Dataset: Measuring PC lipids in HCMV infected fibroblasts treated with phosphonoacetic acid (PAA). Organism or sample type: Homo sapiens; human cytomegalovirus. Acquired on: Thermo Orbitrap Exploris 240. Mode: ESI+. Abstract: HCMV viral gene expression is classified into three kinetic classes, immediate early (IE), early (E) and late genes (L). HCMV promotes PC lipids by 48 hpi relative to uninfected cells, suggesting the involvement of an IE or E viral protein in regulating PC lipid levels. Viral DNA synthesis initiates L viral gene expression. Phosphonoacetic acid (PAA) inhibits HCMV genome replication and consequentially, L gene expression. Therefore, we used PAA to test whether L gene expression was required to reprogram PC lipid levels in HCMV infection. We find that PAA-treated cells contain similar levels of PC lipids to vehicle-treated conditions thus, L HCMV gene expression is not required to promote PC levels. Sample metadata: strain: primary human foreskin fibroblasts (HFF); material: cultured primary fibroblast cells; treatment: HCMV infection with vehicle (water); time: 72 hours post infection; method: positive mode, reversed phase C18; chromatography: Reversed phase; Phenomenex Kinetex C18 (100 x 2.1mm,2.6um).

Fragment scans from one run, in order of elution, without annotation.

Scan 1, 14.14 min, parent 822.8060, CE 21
m/z              интенсивность
88.112           548
102.128          546
106.029          453
111.912          539
289.765          448
325.065          423
371.381          472
413.265          457
551.504          999
687.054          477

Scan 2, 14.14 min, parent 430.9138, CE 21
m/z              интенсивность
60.081           93
64.977           75
68.932           37
93.080           28
98.984           33
158.964          999
209.884          30
256.002          27
320.808          28
430.915          235

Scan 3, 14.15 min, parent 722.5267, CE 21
m/z              интенсивность
89.105           27
154.162          26
155.068          25
241.979          24
380.757          27
482.917          24
495.265          90
520.418          25
535.020          29
551.328          234
607.390          239
663.453          347
669.060          26
722.527          999

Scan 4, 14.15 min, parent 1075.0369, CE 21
m/z              интенсивность
281.307          39
407.169          38
653.250          43
685.437          118
1075.034         999

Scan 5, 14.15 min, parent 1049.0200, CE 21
m/z              интенсивность
113.340          64
189.289          66
196.334          72
784.949          68
792.372          78
1049.017         999

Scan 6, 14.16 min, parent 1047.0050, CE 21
m/z              интенсивность
188.131          41
262.880          56
415.361          54
564.700          51
584.800          48
1047.005         999

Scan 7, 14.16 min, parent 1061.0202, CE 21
m/z              интенсивность
126.549          63
241.525          62
271.015          57
453.647          65
1061.018         999

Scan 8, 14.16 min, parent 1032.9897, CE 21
m/z              интенсивность
141.017          26
147.156          24
148.174          23
202.066          43
448.665          22
564.020          24
792.782          24
1032.988         999

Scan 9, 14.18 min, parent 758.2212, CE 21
m/z              интенсивность
149.045          86
184.073          42
221.085          41
225.043          57
239.095          51
281.051          96
299.062          304
341.018          81
355.069          142
359.028          150
415.037          130
429.088          127
503.106          112
758.221          999

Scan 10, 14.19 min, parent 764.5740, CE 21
m/z              интенсивность
102.128          999
764.574          377

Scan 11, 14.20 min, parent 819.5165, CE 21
m/z              интенсивность
86.953           871
92.992           979
138.044          999
156.176          989
242.922          871

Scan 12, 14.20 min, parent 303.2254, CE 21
m/z              интенсивность
74.984           73
88.112           141
102.128          999
202.759          88

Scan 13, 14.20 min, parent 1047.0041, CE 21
m/z              интенсивность
147.920          976
245.289          847
269.231          817
307.016          999
403.676          956
548.845          842

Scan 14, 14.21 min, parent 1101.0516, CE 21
m/z              интенсивность
120.103          40
121.879          36
275.825          38
304.023          42
383.858          37
495.897          38
1043.248         41
1101.051         999

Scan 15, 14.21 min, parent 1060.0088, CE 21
m/z              интенсивность
115.909          46
202.089          83
309.916          37
334.899          37
1060.008         999

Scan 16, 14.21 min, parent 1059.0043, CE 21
m/z              интенсивность
154.017          33
203.085          148
593.178          40
849.159          32
995.537          37
1059.004         999

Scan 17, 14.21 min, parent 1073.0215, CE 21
m/z              интенсивность
244.184          48
365.039          51
637.310          51
898.810          51
1073.022         999

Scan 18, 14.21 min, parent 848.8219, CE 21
m/z              интенсивность
89.016           399
186.185          999
254.997          433
487.668          489
532.128          479

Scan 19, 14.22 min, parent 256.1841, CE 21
m/z              интенсивность
125.107          6
157.079          5
194.009          48
256.184          999

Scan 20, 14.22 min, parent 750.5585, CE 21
m/z              интенсивность
88.112           999
750.558          583

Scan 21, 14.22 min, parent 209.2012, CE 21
m/z              интенсивность
149.023          40
167.034          6
209.201          999

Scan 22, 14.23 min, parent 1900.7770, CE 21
m/z              интенсивность
166.229          803
167.247          764
223.407          800
460.183          846
479.200          789
530.096          814
556.110          999
770.651          781
831.090          796
870.765          852
1032.425         815
1188.147         858
1284.363         814
1580.338         904

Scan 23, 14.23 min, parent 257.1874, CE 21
m/z              интенсивность
74.093           10
76.941           12
106.078          9
165.135          9
195.012          20
196.006          11
257.187          999

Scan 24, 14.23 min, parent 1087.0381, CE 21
m/z              интенсивность
121.017          75
129.112          73
323.824          83
613.340          83
617.778          90
1087.032         999

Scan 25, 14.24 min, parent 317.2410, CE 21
m/z              интенсивность
102.128          999
132.142          97
254.863          89

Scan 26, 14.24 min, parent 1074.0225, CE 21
m/z              интенсивность
252.202          92
259.852          82
343.352          92
490.263          90
624.709          118
879.002          101
1026.341         95
1074.023         999

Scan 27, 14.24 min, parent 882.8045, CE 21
m/z              интенсивность
101.934          98
147.117          112
167.065          111
198.181          108
369.351          999
387.885          103
588.477          120
839.531          113
882.811          463

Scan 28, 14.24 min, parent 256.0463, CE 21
m/z              интенсивность
88.076           59
125.107          76
174.106          65
194.009          575
256.046          999

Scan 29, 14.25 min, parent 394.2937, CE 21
m/z              интенсивность
90.024           542
95.045           528
151.028          683
179.992          566
209.117          999
238.994          649
283.893          519
286.340          586
294.876          624
394.298          958

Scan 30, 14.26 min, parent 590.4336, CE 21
m/z              интенсивность
64.977           146
102.128          999
113.089          188
159.019          143
200.250          156
314.306          152
314.373          154
324.700          149
348.010          161
468.718          144
590.429          458

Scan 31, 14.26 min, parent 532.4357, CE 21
m/z              интенсивность
69.899           248
77.942           263
142.123          999
182.998          266
245.301          344
467.209          267
497.145          243

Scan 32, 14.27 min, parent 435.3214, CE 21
m/z              интенсивность
68.919           231
91.042           239
97.095           216
111.125          268
137.844          217
164.868          234
166.156          229
181.168          281
435.325          999

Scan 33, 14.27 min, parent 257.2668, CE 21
m/z              интенсивность
100.017          11
153.992          8
194.009          14
195.013          20
196.005          15
250.787          9
257.267          999

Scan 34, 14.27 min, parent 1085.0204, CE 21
m/z              интенсивность
175.170          116
206.797          111
284.913          127
395.414          102
622.395          122
624.766          117
1085.019         999

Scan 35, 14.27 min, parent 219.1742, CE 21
m/z              интенсивность
50.952           25
64.078           20
164.040          21
177.090          27
203.085          98
219.174          999

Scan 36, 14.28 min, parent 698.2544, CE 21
m/z              интенсивность
118.039          185
121.910          220
149.045          262
221.084          357
239.094          349
245.110          183
256.724          180
295.104          220
341.144          192
369.121          205
438.916          180
667.089          201
682.923          182
698.258          999

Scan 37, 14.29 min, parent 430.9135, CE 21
m/z              интенсивность
59.906           31
60.081           94
64.977           120
98.984           49
149.166          31
158.964          999
161.141          33
197.925          40
311.293          43
348.907          34
362.704          40
430.915          169

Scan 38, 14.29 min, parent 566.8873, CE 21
m/z              интенсивность
66.065           366
158.964          969
215.043          431
276.135          397
282.279          737
283.282          999
299.306          817
300.310          757
309.327          455
310.310          525
310.330          421
311.315          787
328.340          764
430.914          794

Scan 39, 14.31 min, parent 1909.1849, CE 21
m/z              интенсивность
1261.330         999
1898.788         709

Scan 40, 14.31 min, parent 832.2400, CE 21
m/z              интенсивность
92.933           68
100.899          66
147.117          83
221.084          88
281.051          149
299.060          77
355.070          474
359.030          74
369.352          567
415.036          77
503.106          108
543.358          73
658.353          65
832.238          999

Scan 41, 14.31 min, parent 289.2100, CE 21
m/z              интенсивность
76.025           150
88.112           999
269.845          174

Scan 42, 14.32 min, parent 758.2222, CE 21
m/z              интенсивность
149.045          506
184.073          747
221.085          415
281.052          627
299.062          999
300.063          587
341.019          283
355.070          390
356.070          258
359.029          560
360.030          325
415.037          450
416.039          270
430.087          265

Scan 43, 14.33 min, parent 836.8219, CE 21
m/z              интенсивность
116.068          897
201.048          748
272.111          701
346.795          896
505.174          792
545.059          795
624.740          999

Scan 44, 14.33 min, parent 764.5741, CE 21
m/z              интенсивность
102.128          999
764.574          362

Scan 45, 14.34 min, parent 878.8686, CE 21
m/z              интенсивность
102.128          999
105.965          235
106.034          169
227.760          178
488.457          204
495.260          212
527.098          191
577.516          302
605.547          300

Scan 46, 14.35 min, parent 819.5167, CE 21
m/z              интенсивность
94.049           901
156.175          999
216.866          817
258.804          937
333.674          942
365.826          956
442.416          831
545.967          959
587.914          881
603.261          790

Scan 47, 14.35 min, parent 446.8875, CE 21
m/z              интенсивность
126.961          273
171.096          262
174.938          999
216.006          285
315.351          299
346.016          286
417.139          263

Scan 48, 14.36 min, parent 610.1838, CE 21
m/z              интенсивность
74.097           130
239.095          153
353.912          117
355.069          999
363.873          96
373.183          108
610.185          918

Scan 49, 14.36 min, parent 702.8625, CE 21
m/z              интенсивность
158.964          999
244.174          472
258.277          447
372.311          507
503.305          569
554.489          495

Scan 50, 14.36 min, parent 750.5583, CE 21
m/z              интенсивность
88.112           999
750.558          567

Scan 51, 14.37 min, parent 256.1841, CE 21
m/z              интенсивность
88.076           5
125.107          7
194.009          52
256.184          999

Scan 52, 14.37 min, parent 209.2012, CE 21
m/z              интенсивность
149.023          35
209.201          999

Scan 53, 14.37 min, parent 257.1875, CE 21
m/z              интенсивность
141.846          9
159.837          9
177.980          10
194.009          10
195.012          25
196.005          10
206.037          10
247.178          10
257.188          999

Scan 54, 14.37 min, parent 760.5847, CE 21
m/z              интенсивность
143.043          117
149.045          155
158.964          220
184.073          999
221.083          115
281.051          198
283.048          149
299.061          366
300.063          177
301.061          160
356.067          143
415.035          125
431.085          155
760.586          758

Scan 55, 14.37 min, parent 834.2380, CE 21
m/z              интенсивность
172.170          181
225.275          88
299.063          124
355.071          285
357.067          140
539.096          90
733.293          122
747.488          98
834.239          999

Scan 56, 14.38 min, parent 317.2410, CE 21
m/z              интенсивность
102.128          999
201.174          93
207.239          98
223.103          99

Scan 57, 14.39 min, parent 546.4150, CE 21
m/z              интенсивность
109.072          312
156.138          999
166.163          351
198.830          395
232.794          343
526.753          372

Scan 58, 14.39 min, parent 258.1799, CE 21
m/z              интенсивность
154.943          32
156.091          42
196.006          118
258.179          999

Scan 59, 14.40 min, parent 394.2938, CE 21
m/z              интенсивность
150.027          739
209.117          999
390.238          512
394.298          690

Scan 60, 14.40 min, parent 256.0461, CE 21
m/z              интенсивность
88.076           81
125.107          73
194.009          546
256.046          999
